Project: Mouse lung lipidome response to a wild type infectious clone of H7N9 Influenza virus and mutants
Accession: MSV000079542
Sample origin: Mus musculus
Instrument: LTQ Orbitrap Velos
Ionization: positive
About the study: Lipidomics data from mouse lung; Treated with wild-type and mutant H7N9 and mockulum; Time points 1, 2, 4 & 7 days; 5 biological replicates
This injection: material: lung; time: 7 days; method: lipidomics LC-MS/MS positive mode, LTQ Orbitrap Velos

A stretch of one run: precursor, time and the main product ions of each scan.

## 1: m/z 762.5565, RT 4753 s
| m/z | rel. int. |
|---|---|
| 100.1121 | 100 |
| 184.0731 | 93 |
| 495.2654 | 8 |
| 551.3273 | 15 |
| 607.3904 | 11 |

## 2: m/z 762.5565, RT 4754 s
| m/z | rel. int. |
|---|---|
| 183.9661 | 23 |
| 607.3239 | 9 |
| 663.4187 | 100 |
| 744.8191 | 5 |

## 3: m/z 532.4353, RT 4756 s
| m/z | rel. int. |
|---|---|
| 391.3810 | 5 |
| 433.2784 | 46 |
| 472.3812 | 20 |
| 474.0769 | 22 |
| 475.2953 | 6 |
| 487.4158 | 5 |
| 490.4109 | 7 |
| 514.4210 | 73 |
| 515.3347 | 100 |
| 532.4301 | 77 |

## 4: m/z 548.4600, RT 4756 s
| m/z | rel. int. |
|---|---|
| 100.1121 | 100 |
| 101.1153 | 13 |
| 123.0808 | 4 |
| 306.1418 | 4 |

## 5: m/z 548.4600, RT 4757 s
| m/z | rel. int. |
|---|---|
| 305.1866 | 13 |
| 306.2031 | 13 |
| 448.4430 | 28 |
| 449.4513 | 57 |
| 488.3688 | 21 |
| 490.3919 | 17 |
| 503.4162 | 15 |
| 513.3558 | 15 |
| 530.4948 | 100 |
| 531.4167 | 60 |

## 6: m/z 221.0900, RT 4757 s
| m/z | rel. int. |
|---|---|
| 102.9524 | 2 |
| 104.9681 | 6 |
| 116.9681 | 4 |
| 118.9837 | 49 |
| 132.9993 | 3 |
| 161.0305 | 39 |
| 179.0411 | 12 |
| 221.0877 | 100 |

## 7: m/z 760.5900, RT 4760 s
| m/z | rel. int. |
|---|---|
| 183.9500 | 100 |
| 281.0562 | 17 |
| 282.0283 | 9 |
| 282.9819 | 11 |
| 431.2177 | 7 |
| 504.1753 | 12 |
| 505.1122 | 21 |
| 702.6670 | 9 |
| 742.6626 | 28 |
| 743.6388 | 10 |

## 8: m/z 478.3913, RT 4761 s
| m/z | rel. int. |
|---|---|
| 433.3001 | 100 |
| 460.3841 | 19 |
| 461.2940 | 12 |

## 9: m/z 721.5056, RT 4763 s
| m/z | rel. int. |
|---|---|
| 100.1120 | 8 |
| 184.0732 | 100 |
| 185.0768 | 10 |

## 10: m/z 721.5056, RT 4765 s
| m/z | rel. int. |
|---|---|
| 184.1175 | 28 |
| 533.3846 | 14 |
| 591.5076 | 13 |
| 595.5024 | 14 |
| 658.7767 | 18 |
| 661.6003 | 51 |
| 663.5682 | 24 |
| 702.9058 | 20 |
| 703.6315 | 100 |
| 704.8120 | 21 |

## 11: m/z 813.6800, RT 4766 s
| m/z | rel. int. |
|---|---|
| 183.9876 | 100 |
| 628.5284 | 7 |
| 795.6968 | 34 |

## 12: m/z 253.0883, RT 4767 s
| m/z | rel. int. |
|---|---|
| 168.9292 | 8 |
| 193.0821 | 15 |
| 194.9248 | 21 |
| 197.0606 | 5 |
| 207.1011 | 5 |
| 210.9203 | 100 |
| 217.1774 | 7 |
| 235.1165 | 55 |
